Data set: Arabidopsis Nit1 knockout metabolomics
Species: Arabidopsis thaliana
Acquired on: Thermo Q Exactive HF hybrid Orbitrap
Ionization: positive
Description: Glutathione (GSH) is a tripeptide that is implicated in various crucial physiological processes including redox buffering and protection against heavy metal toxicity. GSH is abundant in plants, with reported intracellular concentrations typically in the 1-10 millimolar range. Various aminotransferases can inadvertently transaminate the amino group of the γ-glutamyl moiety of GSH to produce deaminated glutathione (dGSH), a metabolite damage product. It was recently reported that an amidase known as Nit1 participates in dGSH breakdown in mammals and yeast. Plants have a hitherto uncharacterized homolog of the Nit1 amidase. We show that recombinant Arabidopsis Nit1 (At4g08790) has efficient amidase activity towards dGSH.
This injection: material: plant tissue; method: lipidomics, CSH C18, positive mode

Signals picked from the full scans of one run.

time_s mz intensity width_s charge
76 632.393 4.9e5 3 1
77 163.133 1.4e6 10 -
79 1044.827 2.0e6 5 -
79 1045.829 3.0e6 5 1
79 502.317 1.1e6 3 1
79 530.348 9.8e5 3 1
79 690.435 6.5e5 3 1
79 485.290 6.0e5 3 1
79 569.310 3.2e5 3 1
81 1048.832 1.7e6 4 2
81 1048.331 5.6e5 4 -
81 663.372 4.9e5 8 -
81 1048.581 1.3e6 4 2
81 396.281 5.0e5 3 -
81 327.153 3.4e5 3 -
81 678.435 3.4e5 3 -
82 397.294 3.8e5 3 1
83 149.024 3.7e6 9 -
83 496.341 2.5e6 3 1
84 409.274 2.8e6 3 1
84 672.425 2.0e6 6 1
84 302.306 4.1e5 4 1
84 395.277 3.5e6 3 1
84 418.353 1.4e6 3 1
84 522.356 4.4e5 3 1
85 784.477 1.9e6 3 1
85 390.322 1.4e6 3 1
85 373.295 5.6e5 3 1
85 355.285 5.2e5 3 1
85 454.294 5.1e5 3 1
86 291.232 4.8e5 3 1
87 332.332 1.5e6 3 1
88 273.206 5.9e5 3 1
89 367.264 2.7e6 3 1
89 349.253 7.3e5 3 -
90 300.290 7.2e5 3 1
91 375.322 3.2e5 2 -
91 825.477 1.8e6 3 1
91 228.233 1.8e6 3 1
91 820.522 1.1e6 3 1
91 619.436 5.9e5 3 1
92 1040.828 9.8e5 4 -
92 305.248 6.6e5 7 -
92 1041.330 3.2e6 4 1
92 1041.079 2.5e6 4 2
92 1041.831 1.7e6 5 1
93 293.248 6.8e5 3 1
93 678.480 4.9e5 2 1
93 722.506 3.9e5 3 1
93 634.453 6.6e5 4 1
93 360.254 4.1e5 3 1
94 510.356 3.6e6 3 1
94 698.438 7.3e5 3 1
94 532.338 3.4e5 3 1
94 590.427 6.1e5 4 1
94 689.388 3.9e5 3 1
94 663.373 3.8e5 5 1
95 546.401 7.2e5 3 1
95 242.285 1.8e6 3 1
95 1044.833 1.1e6 4 2
95 502.374 6.5e5 3 1
95 370.296 6.1e5 3 1
95 458.348 6.0e5 3 1
95 414.322 5.7e5 3 1
95 1044.332 3.4e5 5 -
95 395.277 3.3e5 3 -
96 1044.583 1.1e6 4 2
96 375.251 1.0e6 2 1
96 617.421 6.1e5 12 -
96 149.024 3.8e6 11 -
96 784.477 1.8e6 3 1
96 299.258 5.3e5 5 1
96 344.316 3.3e5 4 -
97 330.243 4.7e5 3 1
97 284.332 4.4e5 3 1
97 702.472 2.1e6 5 1
97 806.459 3.6e5 3 1
98 375.322 8.3e5 3 1
98 172.133 3.8e5 3 -
98 141.001 2.9e6 33 1
98 671.273 1.2e6 3 1
98 634.409 8.9e5 3 1
98 259.148 5.4e5 17 -
99 422.312 1.0e6 7 1
99 450.343 7.2e5 7 1
99 633.197 7.0e5 3 1
99 611.215 6.4e5 2 1
99 652.242 3.3e5 3 1
99 427.267 1.4e6 8 1
99 654.435 8.5e5 3 1
99 256.300 6.5e5 3 1
100 181.122 6.2e5 9 -
100 402.358 3.7e5 3 1
100 391.225 3.7e5 3 1
100 670.431 3.6e5 3 1
101 375.251 3.6e6 3 1
101 370.296 9.3e5 3 1
101 353.269 5.2e5 3 1
102 692.451 1.2e6 3 1
102 660.425 2.3e6 3 1
102 682.407 5.3e5 3 1
103 127.586 1.0e6 2 -
103 590.297 7.5e5 3 1
103 600.326 7.4e5 2 1
103 127.589 6.8e5 2 -
103 594.309 5.5e5 3 1
103 548.312 5.5e5 2 1
103 619.436 5.5e5 4 1
103 529.330 4.3e5 2 2
103 1011.547 3.9e5 2 -
104 530.349 8.3e5 3 1
104 634.409 5.2e5 4 1
104 485.290 4.8e5 3 1
104 502.317 4.0e5 3 1
105 325.235 6.3e5 3 1
105 372.348 5.5e5 3 1
106 214.074 4.2e5 17 -
106 718.467 3.4e5 5 1
108 786.493 2.2e6 3 1
109 674.440 2.6e6 6 1
109 427.267 1.1e6 2 1
109 422.312 6.7e5 3 1
109 639.403 6.5e5 13 -
109 581.400 6.2e5 21 1
110 401.284 5.1e5 3 1
111 744.446 4.7e5 3 1
112 375.269 8.3e5 3 1
112 812.508 1.3e6 3 1
112 700.456 1.1e6 7 1
112 424.364 3.7e5 3 -
112 194.117 3.6e5 120 -
113 715.404 5.0e5 3 1
113 523.246 2.0e6 3 1
113 529.328 1.4e6 3 -
113 572.395 1.1e6 3 -
113 337.201 1.1e6 3 1
113 666.435 9.0e5 3 1
113 573.394 7.7e5 3 1
113 553.328 5.5e5 2 1
113 380.337 4.8e5 2 -
113 275.258 4.7e5 3 1
113 125.577 4.7e5 3 -
113 132.584 4.2e5 3 -
113 336.311 3.9e5 3 1
113 292.285 3.7e5 3 -
113 558.380 3.6e5 2 1
113 640.400 3.4e5 3 -
113 991.556 3.4e5 2 1
113 133.101 3.3e5 3 -
114 435.290 1.5e6 5 1
114 189.112 4.5e5 3 -
115 619.435 3.3e5 4 1
117 770.462 1.3e6 3 1
117 393.279 7.2e5 4 1
118 820.475 1.5e6 3 1
118 658.409 5.0e5 6 1
119 485.290 1.3e6 3 1
120 285.222 1.0e6 6 1
121 786.493 2.4e6 3 1
121 303.232 4.7e5 3 1
121 808.474 4.3e5 3 1
121 348.290 3.5e5 3 -
122 377.267 6.2e5 3 1
123 756.445 2.9e6 3 1
123 618.425 7.6e5 9 -
123 778.427 4.5e5 3 1
123 715.404 3.6e5 3 1
123 678.472 7.6e5 3 1
124 141.001 3.1e6 26 1
124 619.434 4.0e5 5 1
124 704.487 2.8e6 5 1
124 507.272 9.5e5 4 1
124 502.317 6.2e5 3 1
125 530.348 1.3e6 3 1
125 485.290 5.8e5 4 1
126 634.409 3.9e5 4 1
127 255.232 6.8e5 2 1
127 300.290 3.5e5 3 -
127 623.408 3.0e6 6 1
127 524.372 3.8e5 3 1
128 646.485 5.2e5 3 1
128 309.327 3.8e5 3 -
128 360.363 3.8e5 3 1
128 339.251 3.4e5 2 -
129 377.267 2.8e6 2 1
129 372.311 5.9e5 3 1
129 355.285 3.3e5 3 -
130 684.422 1.2e6 3 1
130 706.404 5.7e5 3 1
131 600.418 3.4e6 5 -
131 565.405 1.9e6 3 1
131 181.122 9.5e5 3 1
132 214.099 8.1e5 7 -
132 163.133 1.4e6 49 -
132 507.272 5.6e5 3 1
132 485.290 5.0e5 3 1
132 317.179 3.3e5 3 -
133 530.348 3.6e5 3 1
133 385.167 3.3e5 3 -
133 720.482 5.1e5 5 1
